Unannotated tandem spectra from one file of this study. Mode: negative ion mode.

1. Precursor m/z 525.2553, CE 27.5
59.012 (60), 71.013 (51), 73.028 (15), 83.012 (6), 85.028 (23), 89.023 (15), 99.008 (7), 101.023 (35), 113.023 (25), 125.023 (6), 131.034 (31), 159.028 (5), 161.024 (9), 161.045 (30), 191.055 (8), 307.061 (7), 333.040 (9), 333.192 (100), 334.195 (11), 362.064 (6), 465.234 (46), 466.236 (5)

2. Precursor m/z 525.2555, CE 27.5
59.013 (91), 71.013 (72), 73.028 (19), 83.012 (8), 85.028 (36), 89.023 (17), 95.013 (7), 99.008 (10), 101.023 (48), 113.023 (30), 125.024 (9), 131.034 (34), 159.029 (7), 161.024 (16), 161.045 (33), 191.055 (14), 300.998 (8), 307.061 (10), 333.039 (10), 333.192 (100), 334.197 (9), 465.234 (42)

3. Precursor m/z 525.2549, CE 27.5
59.012 (63), 71.012 (41), 73.028 (11), 83.013 (5), 85.028 (21), 89.023 (10), 95.013 (4), 99.007 (5), 101.023 (32), 113.023 (18), 125.023 (6), 131.034 (36), 161.024 (7), 161.045 (28), 191.055 (5), 307.061 (5), 333.040 (5), 333.192 (100), 334.195 (9), 377.182 (5), 465.234 (43), 489.161 (4)

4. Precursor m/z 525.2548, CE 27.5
59.013 (100), 71.012 (57), 85.028 (10), 89.023 (90), 101.023 (43), 113.023 (12), 131.034 (56), 149.045 (68), 160.016 (12), 161.024 (11), 175.039 (10), 189.018 (7), 191.055 (32), 227.035 (8), 290.059 (8), 316.037 (8), 317.044 (6), 334.047 (13), 344.032 (22), 345.039 (15), 362.043 (39), 363.049 (23)

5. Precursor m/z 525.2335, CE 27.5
59.012 (12), 61.987 (5), 71.012 (9), 85.028 (5), 87.044 (4), 89.023 (8), 101.023 (7), 113.023 (4), 120.995 (19), 123.008 (14), 125.023 (16), 135.044 (17), 139.003 (5), 151.003 (9), 168.005 (4), 169.013 (21), 175.039 (5), 191.055 (11), 201.112 (6), 333.040 (10), 489.103 (6), 525.234 (100)

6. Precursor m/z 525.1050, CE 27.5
59.012 (47), 71.012 (32), 75.007 (11), 85.028 (18), 89.023 (42), 93.033 (14), 101.023 (23), 131.034 (24), 149.045 (26), 161.023 (80), 173.045 (28), 191.055 (64), 261.056 (10), 289.050 (29), 292.038 (24), 305.045 (15), 306.054 (11), 307.061 (100), 308.065 (11), 333.040 (55), 351.051 (60), 525.103 (31)

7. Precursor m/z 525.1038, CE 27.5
59.012 (20), 61.987 (14), 109.028 (8), 121.028 (8), 135.044 (9), 137.060 (31), 152.071 (8), 160.016 (21), 161.024 (8), 175.039 (19), 181.050 (100), 183.102 (6), 262.063 (8), 290.058 (12), 316.037 (12), 334.047 (10), 343.103 (39), 344.032 (43), 345.039 (13), 362.043 (64), 363.048 (11), 525.104 (35)

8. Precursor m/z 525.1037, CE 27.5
85.028 (15), 93.033 (7), 135.044 (22), 145.029 (4), 161.023 (100), 162.027 (6), 173.044 (5), 179.034 (24), 191.055 (83), 261.056 (9), 277.050 (5), 289.050 (13), 290.056 (5), 292.038 (14), 305.045 (11), 306.053 (11), 307.061 (82), 308.065 (9), 333.040 (43), 334.043 (6), 351.051 (34), 525.103 (16)

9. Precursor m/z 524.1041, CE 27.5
61.987 (34), 109.028 (2), 121.028 (4), 165.018 (8), 243.029 (4), 254.022 (2), 271.025 (35), 272.029 (4), 299.019 (43), 300.025 (10), 314.043 (39), 315.051 (36), 316.054 (2), 461.109 (100), 462.112 (16)

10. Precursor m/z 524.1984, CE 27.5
61.987 (100)

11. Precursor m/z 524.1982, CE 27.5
61.987 (100), 271.025 (4), 299.020 (6), 314.043 (6), 315.050 (6), 461.109 (10)

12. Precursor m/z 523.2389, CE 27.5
59.013 (39), 71.013 (22), 75.007 (100), 85.028 (9), 89.023 (13), 101.023 (17), 113.023 (11), 122.060 (10), 131.034 (10), 135.044 (11), 152.071 (17), 161.024 (14), 161.044 (8), 175.039 (8), 179.034 (11), 195.066 (15), 283.108 (9), 331.176 (30), 360.063 (8), 375.274 (12), 463.220 (10), 492.178 (6)

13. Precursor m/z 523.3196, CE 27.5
59.012 (25), 61.987 (100), 71.012 (8), 85.029 (9), 109.028 (13), 124.015 (14), 139.039 (49), 202.202 (9), 329.045 (10), 342.054 (16), 413.065 (23), 523.324 (15)

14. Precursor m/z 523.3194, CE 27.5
59.012 (22), 61.987 (13), 110.059 (13), 165.018 (12), 171.102 (13), 523.320 (100)

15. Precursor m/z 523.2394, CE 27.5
59.012 (31), 61.987 (5), 71.013 (18), 73.028 (6), 75.007 (100), 85.028 (8), 89.023 (10), 101.023 (13), 113.023 (8), 122.060 (5), 131.034 (8), 135.044 (7), 152.071 (6), 160.016 (7), 161.024 (12), 161.044 (7), 175.039 (7), 195.066 (8), 283.110 (4), 331.176 (24), 375.275 (26), 463.218 (8)

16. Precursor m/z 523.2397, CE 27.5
59.012 (100), 71.013 (39), 73.028 (10), 83.013 (4), 85.028 (14), 89.023 (21), 99.007 (6), 101.023 (27), 113.023 (16), 119.034 (5), 125.024 (4), 131.034 (7), 135.044 (60), 143.034 (4), 149.044 (6), 161.024 (5), 161.045 (16), 179.034 (60), 195.066 (5), 331.176 (77), 332.179 (8), 463.219 (15)

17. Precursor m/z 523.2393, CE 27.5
55.017 (7), 57.033 (7), 59.013 (75), 71.013 (60), 73.028 (20), 83.013 (10), 85.028 (33), 89.023 (11), 95.013 (7), 99.007 (8), 101.023 (43), 113.023 (21), 125.023 (4), 131.034 (17), 161.044 (33), 183.102 (8), 194.009 (4), 331.176 (100), 332.179 (8), 463.218 (35), 464.223 (7), 523.233 (7)

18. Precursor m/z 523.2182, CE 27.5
59.012 (14), 71.012 (11), 85.028 (4), 87.044 (9), 89.023 (7), 101.023 (9), 113.023 (5), 115.054 (25), 137.060 (5), 139.075 (5), 159.044 (100), 160.016 (11), 160.047 (5), 175.039 (12), 177.018 (5), 193.050 (5), 201.112 (14), 215.128 (5), 225.113 (32), 243.123 (7), 331.176 (9), 523.216 (16)

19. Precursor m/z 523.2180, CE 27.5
59.012 (3), 71.012 (3), 85.028 (2), 95.012 (2), 101.023 (2), 107.013 (3), 111.008 (2), 113.023 (2), 123.008 (15), 125.023 (16), 139.003 (5), 140.011 (3), 141.018 (3), 151.003 (13), 168.006 (4), 169.013 (26), 211.024 (2), 313.058 (2), 324.026 (3), 325.035 (2), 487.089 (2), 523.218 (100)

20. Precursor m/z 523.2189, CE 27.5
59.012 (44), 71.012 (33), 85.028 (10), 89.023 (35), 95.049 (63), 101.023 (23), 113.023 (14), 119.034 (16), 119.085 (7), 135.044 (15), 161.023 (15), 161.045 (5), 175.039 (7), 179.034 (14), 181.086 (100), 182.089 (5), 281.066 (6), 323.077 (7), 341.087 (5), 341.124 (10), 375.275 (10), 523.221 (12)

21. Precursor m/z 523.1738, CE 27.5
59.013 (100), 61.987 (75), 71.013 (34), 73.028 (18), 85.028 (23), 101.023 (30), 108.021 (33), 109.028 (40), 145.028 (16), 152.011 (32), 153.018 (17), 160.015 (16), 161.023 (19), 162.031 (17), 165.091 (22), 175.039 (23), 233.008 (17), 271.024 (25), 299.019 (34), 314.043 (33), 315.051 (25), 461.108 (73)

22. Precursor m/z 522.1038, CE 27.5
61.987 (100), 187.003 (2), 189.019 (9)

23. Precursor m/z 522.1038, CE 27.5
59.013 (11), 61.987 (100), 71.012 (2), 189.019 (5), 229.904 (2), 271.227 (2)

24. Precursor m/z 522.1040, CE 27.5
61.987 (100), 187.003 (3), 189.019 (10)

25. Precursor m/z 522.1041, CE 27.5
59.012 (3), 61.987 (57), 161.024 (6), 174.031 (2), 187.003 (25), 187.039 (3), 189.019 (100), 190.022 (5), 215.035 (9), 224.047 (28), 231.066 (7), 239.071 (6), 253.087 (11), 347.055 (2), 355.061 (3), 383.056 (10), 384.061 (3), 395.092 (3), 412.058 (7), 441.098 (32), 442.100 (5), 459.109 (8)

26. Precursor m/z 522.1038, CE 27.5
59.013 (8), 61.987 (100), 161.024 (3), 174.031 (11), 187.003 (13), 189.019 (53), 190.021 (2), 215.034 (14), 231.066 (32), 339.065 (2), 355.061 (6), 383.056 (36), 384.061 (7), 411.050 (4), 412.004 (2), 412.059 (33), 413.061 (4), 441.098 (44), 442.102 (7), 459.107 (10), 487.334 (13), 488.338 (2)

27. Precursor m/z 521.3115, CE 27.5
59.012 (6), 105.033 (10), 132.021 (5), 133.028 (41), 134.037 (9), 137.024 (6), 145.029 (3), 160.016 (29), 161.023 (22), 161.060 (4), 175.039 (75), 177.019 (4), 179.034 (4), 193.049 (7), 271.228 (8), 345.208 (6), 381.135 (4), 415.249 (24), 429.264 (28), 447.275 (42), 448.280 (9), 521.313 (100)

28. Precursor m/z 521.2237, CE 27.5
59.012 (47), 71.012 (25), 73.028 (2), 85.028 (4), 89.023 (37), 101.023 (11), 113.023 (6), 125.023 (16), 131.034 (14), 149.045 (16), 167.107 (100), 168.110 (5), 191.056 (7), 293.088 (15), 461.202 (4)

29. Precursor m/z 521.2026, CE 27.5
59.013 (5), 71.012 (2), 89.023 (3), 93.033 (4), 108.021 (2), 149.060 (100), 150.063 (5), 167.107 (4), 175.039 (4), 183.102 (2), 193.050 (36), 321.076 (9), 355.103 (5), 373.258 (2), 521.203 (17)

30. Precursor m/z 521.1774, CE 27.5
59.012 (6), 71.012 (5), 89.023 (4), 174.055 (4), 197.082 (7), 204.066 (7), 253.134 (6), 281.093 (4), 295.109 (5), 296.116 (4), 297.124 (23), 325.119 (6), 355.130 (33), 356.135 (5), 399.119 (29), 400.122 (4), 401.135 (9), 431.146 (100), 432.148 (14), 443.146 (8), 461.156 (9), 521.177 (28)

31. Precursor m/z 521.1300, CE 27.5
59.012 (3), 71.012 (2), 108.021 (51), 109.029 (22), 149.023 (4), 150.031 (3), 152.011 (66), 153.018 (16), 164.047 (4), 175.003 (8), 176.011 (10), 177.018 (2), 190.026 (19), 191.034 (18), 195.029 (3), 205.050 (19), 209.044 (3), 255.051 (2), 315.072 (18), 353.088 (5), 477.142 (4), 521.130 (100)

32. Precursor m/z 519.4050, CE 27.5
59.012 (100), 78.958 (4), 152.995 (9)

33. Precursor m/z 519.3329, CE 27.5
57.033 (3), 59.013 (4), 61.987 (2), 73.028 (5), 357.262 (2), 373.290 (3), 392.989 (2), 420.985 (4), 439.322 (10), 440.325 (2), 457.330 (2), 485.327 (100), 486.331 (19), 501.323 (5), 519.336 (13)

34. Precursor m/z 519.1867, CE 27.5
131.049 (4), 174.031 (14), 175.039 (100), 176.043 (5), 181.086 (3)

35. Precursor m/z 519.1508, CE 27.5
59.012 (40), 71.013 (13), 85.028 (6), 101.023 (6), 109.028 (13), 119.049 (8), 121.028 (12), 132.021 (10), 134.036 (12), 135.044 (12), 137.060 (41), 160.016 (49), 161.024 (10), 175.039 (80), 176.043 (6), 181.050 (100), 193.050 (14), 195.066 (6), 337.093 (60), 343.103 (30), 419.280 (8), 519.154 (17)

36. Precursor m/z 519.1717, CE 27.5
59.013 (16), 71.012 (14), 89.023 (10), 101.023 (8), 113.023 (5), 119.013 (5), 121.028 (6), 147.008 (5), 149.023 (34), 151.060 (7), 164.047 (35), 175.003 (40), 179.070 (4), 190.026 (100), 191.032 (7), 205.050 (85), 206.056 (10), 221.081 (9), 223.061 (59), 265.072 (27), 325.093 (6), 519.171 (86)

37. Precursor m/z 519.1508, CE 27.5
59.012 (40), 71.013 (13), 85.028 (6), 101.023 (6), 109.028 (13), 119.049 (8), 121.028 (12), 132.021 (10), 134.036 (12), 135.044 (12), 137.060 (41), 160.016 (49), 161.024 (10), 175.039 (80), 176.043 (6), 181.050 (100), 193.050 (14), 195.066 (6), 337.093 (60), 343.103 (30), 419.280 (8), 519.154 (17)

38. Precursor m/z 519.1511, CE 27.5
59.012 (17), 71.013 (13), 107.049 (31), 145.028 (13), 149.023 (28), 151.039 (12), 161.024 (11), 164.047 (17), 175.003 (42), 175.039 (10), 176.010 (10), 190.026 (85), 191.033 (13), 205.050 (100), 223.061 (27), 241.050 (19), 271.098 (12), 313.108 (11), 357.134 (20), 367.103 (29), 475.161 (55), 519.151 (19)

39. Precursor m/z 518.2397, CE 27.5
59.012 (12), 61.987 (3), 71.012 (9), 72.992 (9), 73.028 (2), 85.028 (4), 89.023 (4), 101.023 (7), 113.023 (3), 116.049 (2), 131.049 (3), 157.052 (12), 158.060 (9), 174.031 (8), 175.039 (57), 176.043 (31), 185.047 (6), 186.055 (3), 204.065 (3), 356.187 (4), 357.171 (5), 518.239 (100)

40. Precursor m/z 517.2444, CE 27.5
59.012 (2), 117.033 (26), 119.049 (6), 145.029 (100), 146.032 (5), 163.039 (7), 175.039 (5), 517.244 (59)

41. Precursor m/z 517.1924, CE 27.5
59.013 (100), 71.013 (72), 73.028 (6), 85.028 (11), 89.023 (72), 97.028 (7), 101.023 (18), 113.023 (14), 125.023 (33), 131.034 (16), 133.029 (10), 135.044 (5), 148.052 (34), 149.045 (14), 149.060 (35), 161.023 (29), 161.044 (6), 163.075 (14), 175.039 (7), 193.050 (14), 293.088 (25), 355.103 (17)

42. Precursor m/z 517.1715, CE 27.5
59.013 (11), 71.012 (7), 89.023 (3), 101.023 (3), 113.023 (2), 117.033 (2), 132.021 (20), 133.029 (3), 134.036 (26), 149.060 (4), 160.016 (91), 161.020 (5), 175.039 (100), 176.043 (6), 191.070 (4), 193.050 (39), 194.053 (2), 235.061 (16), 265.071 (3), 295.083 (4), 517.171 (63)

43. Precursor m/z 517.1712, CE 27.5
59.013 (4), 71.013 (3), 131.049 (4), 153.091 (4), 174.031 (12), 175.039 (100), 176.043 (5), 197.081 (4), 299.113 (2)

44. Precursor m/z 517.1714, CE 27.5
59.012 (9), 61.987 (2), 71.012 (4), 71.049 (2), 89.023 (2), 101.023 (3), 160.016 (2), 161.023 (17), 174.031 (2), 175.039 (9), 188.011 (4), 189.019 (100), 190.025 (9), 251.165 (5), 283.103 (2), 517.172 (3)

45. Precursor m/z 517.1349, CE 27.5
59.012 (4), 71.012 (2), 133.028 (3), 134.036 (9), 135.044 (100), 136.047 (4), 149.060 (8), 160.016 (5), 161.023 (8), 175.039 (7), 179.034 (76), 180.038 (4), 193.050 (7), 337.092 (17), 341.087 (5), 355.103 (4), 473.147 (3), 517.135 (4)

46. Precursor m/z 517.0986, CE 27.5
59.012 (6), 71.013 (6), 107.013 (5), 123.008 (8), 125.023 (33), 140.010 (5), 147.044 (5), 151.003 (8), 158.036 (26), 159.044 (15), 168.006 (10), 169.013 (68), 193.985 (10), 194.992 (4), 202.027 (51), 211.024 (8), 213.055 (5), 271.046 (5), 313.057 (16), 473.109 (100), 474.113 (13), 517.097 (49)

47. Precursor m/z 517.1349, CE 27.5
59.012 (3), 131.049 (5), 174.031 (17), 175.039 (100), 176.043 (5), 197.045 (3), 239.056 (5), 299.077 (2)

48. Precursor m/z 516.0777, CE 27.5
65.002 (5), 83.013 (5), 96.959 (23), 107.013 (8), 151.003 (28), 160.040 (7), 161.023 (8), 163.003 (5), 178.998 (14), 181.049 (5), 255.029 (8), 267.029 (5), 271.025 (17), 285.041 (6), 295.024 (7), 300.027 (37), 301.034 (12), 313.035 (20), 322.036 (12), 340.046 (100), 341.050 (10), 516.078 (14)

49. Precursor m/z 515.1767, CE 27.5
59.012 (36), 71.012 (56), 73.028 (14), 83.013 (8), 85.028 (20), 87.007 (5), 89.023 (22), 95.013 (5), 99.007 (9), 101.023 (39), 113.023 (24), 119.034 (5), 125.023 (11), 131.034 (8), 143.034 (7), 161.045 (60), 169.014 (5), 323.114 (100), 324.116 (10), 339.082 (6), 455.156 (21), 515.176 (7)

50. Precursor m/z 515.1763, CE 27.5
59.012 (4), 61.987 (100), 71.013 (4), 85.028 (2), 95.013 (3), 97.028 (2), 108.021 (12), 109.028 (8), 123.008 (10), 124.016 (19), 125.023 (32), 137.023 (2), 149.995 (10), 151.003 (5), 152.011 (14), 153.018 (7), 168.006 (51), 169.013 (10), 313.056 (3), 315.073 (5), 353.103 (3), 515.176 (89)

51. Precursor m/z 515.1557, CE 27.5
59.012 (14), 71.013 (11), 89.023 (5), 101.023 (5), 115.054 (35), 134.036 (34), 147.044 (6), 149.060 (10), 158.036 (6), 159.044 (100), 160.016 (22), 160.047 (5), 175.039 (34), 176.047 (19), 178.026 (6), 191.071 (24), 193.050 (49), 207.065 (8), 235.061 (57), 265.071 (29), 295.082 (44), 355.103 (8)

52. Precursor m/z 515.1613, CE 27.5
59.012 (35), 71.012 (31), 73.028 (25), 83.049 (11), 85.028 (14), 89.023 (26), 93.033 (62), 99.008 (8), 99.044 (7), 101.023 (13), 111.044 (22), 113.023 (16), 119.034 (9), 135.044 (10), 137.023 (16), 155.034 (10), 173.045 (100), 179.035 (9), 179.055 (14), 341.109 (72), 342.113 (6), 515.159 (19)

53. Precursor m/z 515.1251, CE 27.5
59.013 (42), 71.013 (42), 73.028 (19), 83.049 (8), 85.028 (13), 89.023 (44), 93.033 (52), 99.008 (9), 101.023 (23), 111.044 (20), 113.023 (18), 119.034 (14), 129.018 (8), 135.044 (6), 137.023 (16), 142.998 (11), 143.034 (9), 155.034 (10), 173.045 (94), 179.055 (20), 341.109 (100), 342.111 (8)

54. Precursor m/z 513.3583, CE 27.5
58.001 (1), 59.012 (1), 61.987 (1), 105.130 (1), 125.032 (1), 277.218 (1), 441.370 (1), 453.337 (2), 513.358 (100)

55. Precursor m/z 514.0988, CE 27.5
61.987 (100), 95.049 (11), 109.028 (23), 123.044 (11), 124.016 (15), 125.024 (36), 126.027 (10), 149.995 (16), 168.005 (44), 169.010 (19), 177.018 (21), 181.086 (16), 182.090 (9), 189.019 (37), 190.026 (14), 217.014 (23), 219.029 (11), 231.029 (10), 299.057 (9), 300.999 (11), 341.066 (58), 451.103 (57)

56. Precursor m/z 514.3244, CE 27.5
61.987 (100), 124.015 (4), 125.023 (12), 149.995 (6), 168.006 (12), 169.013 (4)

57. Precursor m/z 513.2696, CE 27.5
59.012 (96), 71.012 (100), 72.992 (7), 73.028 (24), 83.012 (8), 85.028 (25), 87.007 (6), 89.023 (93), 99.008 (19), 101.023 (65), 113.023 (31), 119.034 (28), 125.023 (7), 131.034 (20), 143.034 (7), 149.045 (29), 161.045 (14), 179.055 (8), 191.055 (11), 233.066 (6), 381.228 (16), 513.270 (79)

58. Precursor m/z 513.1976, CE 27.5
59.012 (5), 61.987 (2), 71.012 (2), 81.033 (4), 83.012 (3), 123.044 (30), 125.023 (5), 167.034 (100), 168.038 (4), 181.050 (2), 191.034 (21), 209.045 (7), 513.196 (14)

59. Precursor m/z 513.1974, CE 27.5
61.987 (3), 108.020 (20), 123.044 (12), 125.023 (15), 151.003 (7), 152.010 (44), 167.034 (100), 168.006 (2), 168.037 (4), 169.013 (18), 271.046 (2), 331.066 (3)

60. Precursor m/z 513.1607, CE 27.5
59.013 (6), 71.012 (6), 85.028 (5), 95.049 (11), 96.959 (13), 107.013 (14), 123.008 (26), 123.044 (10), 125.023 (36), 139.003 (6), 139.039 (10), 151.003 (20), 167.034 (5), 169.013 (65), 169.050 (12), 181.086 (16), 210.992 (5), 211.023 (9), 223.097 (6), 301.035 (16), 331.065 (5), 513.160 (100)

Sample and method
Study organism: Carya illinoinensis
Instrument: Q Exactive
Study: Reference metabolome of Carya illinoinensis, several tissues, redundant spectra removed
